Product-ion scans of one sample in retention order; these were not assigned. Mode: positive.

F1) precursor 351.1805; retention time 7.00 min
S, above 30% of base peak | 159.117 217.123 259.169 273.149 287.164 305.175 315.159 333.170 351.180
M, 5-30% | 109.065 119.086 171.117 173.133 187.112 241.159 245.153 269.154 291.159

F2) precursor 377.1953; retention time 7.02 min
S, above 30% of base peak | 377.195
M, 5-30% | 95.086 157.101 159.117 225.128 243.138 285.148 285.185 295.169 299.164 313.143 313.180 331.158 331.191 341.138 341.175 359.148 359.186

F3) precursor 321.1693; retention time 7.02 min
S, above 30% of base peak | 257.153 275.164 303.159 321.169
M, 5-30% | 107.085 121.101 145.101 157.101 159.117 171.117 173.097 173.133 175.112 201.127 215.143 243.138 261.149 285.149

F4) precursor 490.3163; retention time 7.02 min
S, above 30% of base peak | 110.097 472.306 490.317
M, 5-30% | 416.316
W, below 5% | 81.034 81.070 82.065 91.054 93.070 109.065 150.128 444.310 454.296 462.322

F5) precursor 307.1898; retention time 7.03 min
S, above 30% of base peak | 151.076 189.128 207.138 231.138 307.190
M, 5-30% | 109.065 109.101 123.081 141.055 145.101 187.112 243.138 249.149 261.149 263.161 271.169 289.143 289.179

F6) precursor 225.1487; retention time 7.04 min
S, above 30% of base peak | 109.101 149.096 225.149
M, 5-30% | 85.065 95.086 99.044 107.086 113.060 119.086 121.101 127.112 131.086 147.117 161.133 165.128 167.107 189.128 207.138

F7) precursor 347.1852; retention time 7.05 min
S, above 30% of base peak | 329.175 347.185
M, 5-30% | 107.086 119.085 135.080 159.117 171.117 173.097 213.127 255.138 269.153 283.133 283.169 287.164 301.143 301.180 311.164 329.138

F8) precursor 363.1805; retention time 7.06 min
S, above 30% of base peak | 299.164 345.170 363.180
M, 5-30% | 133.101 157.101 171.117 211.148 215.106 243.137 253.159 257.153 271.169 281.154 285.148 303.159 317.175 327.159 345.207

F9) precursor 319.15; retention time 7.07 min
S, above 30% of base peak | 319.153
M, 5-30% | 95.049 97.065 107.086 109.065 119.086 133.101 157.102 159.117 213.127 255.138 255.175 259.132 273.149 273.185 283.169 301.143 301.180

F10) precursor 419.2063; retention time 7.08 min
S, above 30% of base peak | 355.191 401.197 419.207
M, 5-30% | 93.070 95.086 107.086 109.065 109.101 119.086 121.101 123.081 149.096 157.101 161.097 337.180 355.154 373.203 383.148

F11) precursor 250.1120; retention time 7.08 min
S, above 30% of base peak | 182.050 250.112
M, 5-30% | 194.050
W, below 5% | 134.046 165.023

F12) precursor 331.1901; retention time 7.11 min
S, above 30% of base peak | 285.185 313.180 331.190
M, 5-30% | 119.086 121.101 133.101 157.101 175.112 185.132 203.107 213.127 229.122 231.138 267.139 267.173 271.169 285.149 313.144

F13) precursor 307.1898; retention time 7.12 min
S, above 30% of base peak | 151.076 207.138 289.180 307.190
M, 5-30% | 109.065 123.081 133.101 145.101 159.117 187.112 189.128 201.164 231.138 233.117 247.170 249.149 261.185 271.169

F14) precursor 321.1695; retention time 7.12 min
S, above 30% of base peak | 303.159 321.169
M, 5-30% | 107.086 119.086 145.101 157.101 159.117 171.117 173.132 201.127 215.143 229.159 243.138 257.154 261.148 275.164 285.148 303.195

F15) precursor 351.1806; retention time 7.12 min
S, above 30% of base peak | 101.060 159.117 269.153 287.164 305.175 315.159 333.169 351.179
M, 5-30% | 107.086 119.086 157.101 171.117 173.096 217.123 227.143 241.159 259.170 273.148

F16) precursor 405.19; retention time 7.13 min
S, above 30% of base peak | 405.190
M, 5-30% | 109.065 119.086 135.080 145.101 157.102 161.096 199.112 281.154 295.168 299.164 323.164 323.201 341.175 359.186 369.170 369.207 387.180

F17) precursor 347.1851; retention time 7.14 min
S, above 30% of base peak | 329.175 347.185
M, 5-30% | 107.086 133.101 157.101 161.096 171.117 183.117 199.112 241.158 255.139 257.154 283.169 287.164 301.145 301.180 311.164 329.138

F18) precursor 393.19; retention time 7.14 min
S, above 30% of base peak | 375.181 393.189
M, 5-30% | 95.086 107.086 109.101 119.086 121.101 133.101 175.112 177.091 229.123 269.153 283.170 311.163 315.159 329.175 357.169 357.207

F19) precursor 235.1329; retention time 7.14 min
S, above 30% of base peak | 177.091 235.133
M, 5-30% | 107.086 119.085 147.117 151.076 161.096 175.076 175.112 189.127 217.123
W, below 5% | 105.070 109.065 123.081 133.101 161.133 171.117 193.122

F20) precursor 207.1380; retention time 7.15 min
S, above 30% of base peak | 109.101 147.117 151.076 165.128 189.127 207.138
M, 5-30% | 85.029 93.070 107.086 109.065 119.086 121.101 123.081 123.117 147.081 149.096 161.133 179.143

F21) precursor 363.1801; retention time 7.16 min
S, above 30% of base peak | 299.164 345.170 363.180
M, 5-30% | 107.086 109.065 133.102 145.102 157.101 159.117 171.117 257.154 271.169 281.153 285.148 303.158 317.175 327.159 345.207

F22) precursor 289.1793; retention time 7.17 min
S, above 30% of base peak | 231.138 271.169 289.179
M, 5-30% | 85.065 135.081 171.117 173.096 175.076 185.133 187.112 189.127 201.127 203.144 205.122 213.128 219.138 229.158 247.168

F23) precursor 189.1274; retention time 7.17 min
S, above 30% of base peak | 171.117 189.128
M, 5-30% | 105.070 119.086 143.086 145.101 147.081 147.117 156.094 159.117 161.096 174.104
W, below 5% | 91.054 117.070 131.086 133.065 133.101 161.132

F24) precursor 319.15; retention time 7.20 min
S, above 30% of base peak | 319.152
M, 5-30% | 119.086 133.101 157.101 171.117 185.133 191.144 213.128 227.143 231.139 245.154 255.138 259.132 273.148 273.185 283.169 301.143 301.179

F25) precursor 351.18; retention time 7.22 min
S, above 30% of base peak | 107.086 259.170 273.149 287.164 305.175 315.159 333.170 351.179
M, 5-30% | 109.065 109.101 119.086 121.101 133.101 159.117 173.133 227.144 245.153 333.206

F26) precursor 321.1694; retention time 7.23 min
S, above 30% of base peak | 303.158 321.168
M, 5-30% | 107.086 119.086 133.101 145.101 157.101 159.117 171.117 173.133 187.112 215.143 229.159 243.138 257.154 261.148 275.164 285.149

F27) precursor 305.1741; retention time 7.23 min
S, above 30% of base peak | 109.065 151.076 287.164 305.174
M, 5-30% | 107.086 119.086 145.101 157.101 159.117 173.096 227.144 241.159 245.154 259.133 259.168 263.164 269.153 287.128

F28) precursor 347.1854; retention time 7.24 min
S, above 30% of base peak | 329.175 347.185
M, 5-30% | 107.086 121.101 157.101 159.117 171.117 217.123 227.143 241.159 255.175 269.154 283.169 287.165 301.143 301.180 311.164 329.138

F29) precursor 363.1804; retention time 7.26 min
S, above 30% of base peak | 345.170 363.179
M, 5-30% | 107.085 119.086 145.101 157.102 171.117 239.144 257.154 271.133 271.169 281.153 285.149 299.164 303.159 317.175 327.159 345.208

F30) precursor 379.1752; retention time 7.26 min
S, above 30% of base peak | 361.164 379.173
M, 5-30% | 81.070 107.086 109.065 121.101 133.101 145.101 173.097 185.132 255.138 269.154 297.148 315.159 333.170 343.157 343.189 361.202

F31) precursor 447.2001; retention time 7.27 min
S, above 30% of base peak | 145.134 447.200
M, 5-30% | 86.096 93.070 95.086 107.086 114.092 119.086 131.086 133.101 145.102 149.096 157.102 161.096 341.175 383.186 411.177 429.189

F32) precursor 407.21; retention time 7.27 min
S, above 30% of base peak | 343.192 371.187 389.198 407.213
M, 5-30% | 95.049 107.086 119.086 123.080 133.101 157.101 161.096 217.123 297.149 325.180 343.155 361.165 375.143 389.157

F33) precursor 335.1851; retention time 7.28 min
S, above 30% of base peak | 271.169 299.164 317.138 317.175 335.185
M, 5-30% | 107.086 119.085 145.101 159.117 161.097 173.133 187.112 204.149 228.160 243.139 257.154 271.133 289.179

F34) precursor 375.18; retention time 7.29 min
S, above 30% of base peak | 375.179
M, 5-30% | 95.086 107.086 109.101 145.101 157.101 159.118 171.117 209.133 283.169 297.148 297.185 311.164 311.200 329.174 339.197 357.170 357.211

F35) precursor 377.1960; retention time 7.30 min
S, above 30% of base peak | 359.186 377.195
M, 5-30% | 93.070 95.049 95.086 107.085 119.085 157.102 171.117 173.097 285.184 299.163 313.143 313.180 331.154 331.191 341.175 359.148

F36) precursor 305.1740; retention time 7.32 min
S, above 30% of base peak | 287.164 305.174
M, 5-30% | 107.086 109.065 137.060 145.101 157.102 159.117 171.117 173.096 185.133 203.107 227.143 241.158 245.154 259.169 263.165 269.153

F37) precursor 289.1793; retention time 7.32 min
S, above 30% of base peak | 149.096 229.159 271.170 289.180
M, 5-30% | 107.086 119.086 135.081 145.101 157.102 159.117 171.117 185.133 187.112 213.128 229.124 243.137 243.174 271.134

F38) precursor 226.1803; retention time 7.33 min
S, above 30% of base peak | 180.175 226.181
M, 5-30% | 81.070 83.086 93.070 95.086 97.065 97.101 107.086 111.081 121.101 124.112 147.068 162.008 163.148 173.133 181.159 198.185

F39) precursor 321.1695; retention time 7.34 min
S, above 30% of base peak | 257.154 275.164 303.159 321.169
M, 5-30% | 107.086 119.086 145.101 157.102 159.117 163.076 173.096 173.134 211.148 215.144 243.139 261.149 285.149 303.195

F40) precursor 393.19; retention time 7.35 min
S, above 30% of base peak | 375.181 393.190
M, 5-30% | 95.085 107.086 123.081 133.101 135.081 159.117 171.117 203.107 269.153 297.148 311.164 315.158 329.175 347.187 357.169 357.207

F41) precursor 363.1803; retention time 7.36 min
S, above 30% of base peak | 299.164 345.170 363.179
M, 5-30% | 95.086 107.086 145.102 157.102 171.117 239.142 243.138 253.159 257.154 271.169 281.154 285.148 317.175 327.159 345.207

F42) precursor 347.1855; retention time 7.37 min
S, above 30% of base peak | 329.175 347.185
M, 5-30% | 81.070 93.070 105.070 107.086 133.101 145.101 157.102 159.117 241.159 269.154 283.169 287.165 301.143 301.179 311.164 329.138

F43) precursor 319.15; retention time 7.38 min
S, above 30% of base peak | 319.153
M, 5-30% | 107.086 145.101 157.101 171.117 199.111 213.128 227.143 245.153 255.138 255.175 259.132 259.169 273.148 273.185 283.169 301.143 301.180

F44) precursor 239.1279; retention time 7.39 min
S, above 30% of base peak | 83.086 107.086 109.101 111.081 119.086 125.096 133.101 151.112 161.096 179.107 181.086 197.117 221.117 239.127
M, 5-30% | 93.070 137.096 153.091 193.122

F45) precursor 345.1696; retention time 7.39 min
S, above 30% of base peak | 345.169
M, 5-30% | 81.070 109.065 121.101 169.102 171.117 173.133 211.112 211.148 253.159 271.169 281.154 285.148 299.164 299.200 309.148 327.159 327.197

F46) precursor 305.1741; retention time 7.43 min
S, above 30% of base peak | 287.164 305.174
M, 5-30% | 93.070 107.086 121.065 157.101 159.117 173.097 185.096 199.112 203.107 227.143 241.160 245.116 245.153 259.169 269.153 287.129

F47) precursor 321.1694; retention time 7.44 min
S, above 30% of base peak | 257.154 275.164 303.159 321.169
M, 5-30% | 107.086 109.065 119.086 121.101 159.117 171.117 173.097 175.113 201.127 215.144 243.139 261.149 285.148 303.195

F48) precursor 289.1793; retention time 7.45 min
S, above 30% of base peak | 149.096
M, 5-30% | 83.049 109.065 121.101 135.081 177.092 213.127 229.158 231.138 243.138 271.170 289.180
W, below 5% | 145.101 173.096 187.112 189.127 201.127 271.132

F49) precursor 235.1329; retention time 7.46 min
S, above 30% of base peak | 179.070 217.123 235.132
M, 5-30% | 83.049 105.070 119.086 133.101 147.117 149.097 151.075 161.097 161.133 171.117 175.076 175.112 177.092 189.128 193.122

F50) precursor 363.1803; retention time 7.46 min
S, above 30% of base peak | 299.164 317.175 345.170 363.179
M, 5-30% | 107.086 157.102 159.117 171.117 174.128 215.106 225.128 253.159 257.154 271.169 285.149 303.158 327.159 345.208

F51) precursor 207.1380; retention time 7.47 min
S, above 30% of base peak | 85.029 123.117 207.138
M, 5-30% | 105.070 109.101 119.086 121.101 125.060 133.101 147.080 147.117 149.096 151.075 161.096 161.133 165.128 189.091 189.127

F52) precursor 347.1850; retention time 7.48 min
S, above 30% of base peak | 347.184
M, 5-30% | 107.086 119.086 145.101 159.117 171.117 173.096 227.143 241.123 241.159 255.175 269.154 283.169 287.164 301.180 311.164 329.137 329.174

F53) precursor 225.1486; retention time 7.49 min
S, above 30% of base peak | 85.029 123.117 207.138
M, 5-30% | 81.070 95.086 107.086 109.101 119.086 121.101 123.081 125.060 147.117 149.096 161.132 165.127 167.107 189.128 225.147

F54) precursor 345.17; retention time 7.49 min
S, above 30% of base peak | 345.168
M, 5-30% | 105.070 107.086 119.086 121.101 145.101 149.096 213.127 239.144 243.138 253.159 271.169 281.154 299.163 299.200 327.159 327.195
W, below 5% | 171.117

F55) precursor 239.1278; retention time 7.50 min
S, above 30% of base peak | 105.034 163.076
M, 5-30% | 95.049 107.085 133.101 161.096 179.107 221.117 239.125
W, below 5% | 109.065 109.102 117.091 119.086 123.044 137.096 175.112 193.123 221.154

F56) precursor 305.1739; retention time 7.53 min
S, above 30% of base peak | 259.169 287.164 305.174
M, 5-30% | 85.029 151.076 157.101 159.117 171.117 173.133 189.127 199.148 203.106 207.138 227.144 241.158 245.154 269.154 287.127

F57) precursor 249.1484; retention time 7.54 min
S, above 30% of base peak | 119.086 147.081 189.128 203.143 231.138 249.149
M, 5-30% | 83.049 93.070 95.049 109.101 133.101 161.096 161.133 165.055 165.091 175.112 185.133 203.107

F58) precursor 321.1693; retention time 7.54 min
S, above 30% of base peak | 257.154 275.164 303.158 321.169
M, 5-30% | 81.070 107.086 109.065 119.086 145.101 151.075 155.107 171.117 173.133 215.143 243.139 261.148 285.148 303.195

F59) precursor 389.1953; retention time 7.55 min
S, above 30% of base peak | 371.185 389.195
M, 5-30% | 93.070 107.086 109.065 109.101 119.086 121.102 147.081 157.101 283.169 297.185 307.168 311.164 325.180 343.191 353.175 353.212

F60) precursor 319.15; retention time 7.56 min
S, above 30% of base peak | 301.180 319.152
M, 5-30% | 81.070 107.086 119.086 157.102 171.117 213.127 231.139 255.139 255.174 259.132 259.169 273.150 273.183 283.169 287.124 301.143

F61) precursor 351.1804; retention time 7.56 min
S, above 30% of base peak | 93.070 95.086 109.065 109.101 133.101 137.096 151.112 165.091 259.169 269.154 287.164 305.175 315.158 315.195 333.169 351.179
M, 5-30% | 121.101 145.101

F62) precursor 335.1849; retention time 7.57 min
S, above 30% of base peak | 271.169 289.179 299.164 317.175 335.185
M, 5-30% | 107.085 119.086 121.101 133.101 135.081 145.101 157.102 171.116 173.095 187.112 215.107 257.153 317.138

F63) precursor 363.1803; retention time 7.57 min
S, above 30% of base peak | 345.170 363.179
M, 5-30% | 95.086 107.086 121.101 145.101 159.117 171.117 187.112 257.152 271.169 281.154 285.148 299.164 303.159 317.175 327.159 345.207

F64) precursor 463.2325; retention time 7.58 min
S, above 30% of base peak | 81.070 93.070 95.049 95.086 107.086 109.065 109.101 119.086 121.101 125.060 135.117 145.101 147.117 187.111 399.217 417.184 427.209 445.222

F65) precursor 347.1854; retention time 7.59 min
S, above 30% of base peak | 329.174 347.184
M, 5-30% | 107.086 131.086 133.101 145.101 157.101 171.117 173.133 185.133 199.112 241.160 255.174 273.183 283.169 287.164 301.179 311.164

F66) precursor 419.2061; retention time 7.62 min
S, above 30% of base peak | 419.205
M, 5-30% | 107.085 109.065 109.101 119.085 121.101 123.081 133.102 145.101 157.101 243.138 341.175 343.154 355.191 373.202 383.185 401.196 401.237

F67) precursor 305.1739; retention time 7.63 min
S, above 30% of base peak | 259.169 287.164 305.173
M, 5-30% | 107.086 109.065 119.086 135.081 145.101 157.101 159.117 171.117 173.132 185.133 227.143 241.158 245.154 269.153 287.128

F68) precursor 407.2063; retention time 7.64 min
S, above 30% of base peak | 389.196 407.207
M, 5-30% | 81.070 83.049 105.070 109.065 109.101 119.086 133.101 135.080 145.102 147.117 171.117 173.133 269.153 297.184 343.191 371.185

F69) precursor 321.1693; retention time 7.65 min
S, above 30% of base peak | 303.159 321.168
M, 5-30% | 107.086 119.086 135.081 145.101 159.117 171.117 173.133 187.112 215.143 229.159 243.138 257.154 261.148 275.164 285.148 303.195

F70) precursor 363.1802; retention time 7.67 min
S, above 30% of base peak | 345.170 363.179
M, 5-30% | 95.086 119.086 149.096 171.117 211.149 239.144 243.138 253.159 257.154 271.169 281.153 285.148 299.164 317.175 327.159 345.208

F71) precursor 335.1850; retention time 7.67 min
S, above 30% of base peak | 271.169 317.175 335.184
M, 5-30% | 95.086 107.086 109.101 119.086 121.101 133.101 145.101 159.117 229.122 257.153 275.164 289.179 299.164 317.138 317.211

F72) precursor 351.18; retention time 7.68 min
S, above 30% of base peak | 287.164 305.174 315.158 333.169 351.179
M, 5-30% | 95.086 107.085 109.065 109.102 119.086 123.081 165.091 199.149 217.123 259.170 269.153 273.148 315.195

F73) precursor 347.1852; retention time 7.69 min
S, above 30% of base peak | 329.175 347.184
M, 5-30% | 93.070 107.085 109.065 119.085 135.081 145.101 157.101 159.117 171.117 187.112 269.154 283.169 287.164 301.179 311.163 329.138

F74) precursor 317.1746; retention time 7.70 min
S, above 30% of base peak | 317.174
M, 5-30% | 141.055 145.102 155.086 157.101 171.117 187.061 197.133 215.143 219.101 239.144 243.120 257.156 267.138 271.169 285.152 299.164 299.200

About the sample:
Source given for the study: environmental samples
Mass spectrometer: Q Exactive
Study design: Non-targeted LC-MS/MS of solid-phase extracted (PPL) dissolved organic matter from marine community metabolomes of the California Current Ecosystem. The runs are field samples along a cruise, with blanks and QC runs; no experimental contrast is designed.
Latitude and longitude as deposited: 34.85 N, 121.46 W
Material: seawater dissolved organic matter
Extract: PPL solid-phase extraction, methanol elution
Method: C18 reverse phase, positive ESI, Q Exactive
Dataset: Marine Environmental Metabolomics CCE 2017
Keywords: Metabolomics, Dissolved Organic Matter, DOM, Environmental Metabolomics
MassIVE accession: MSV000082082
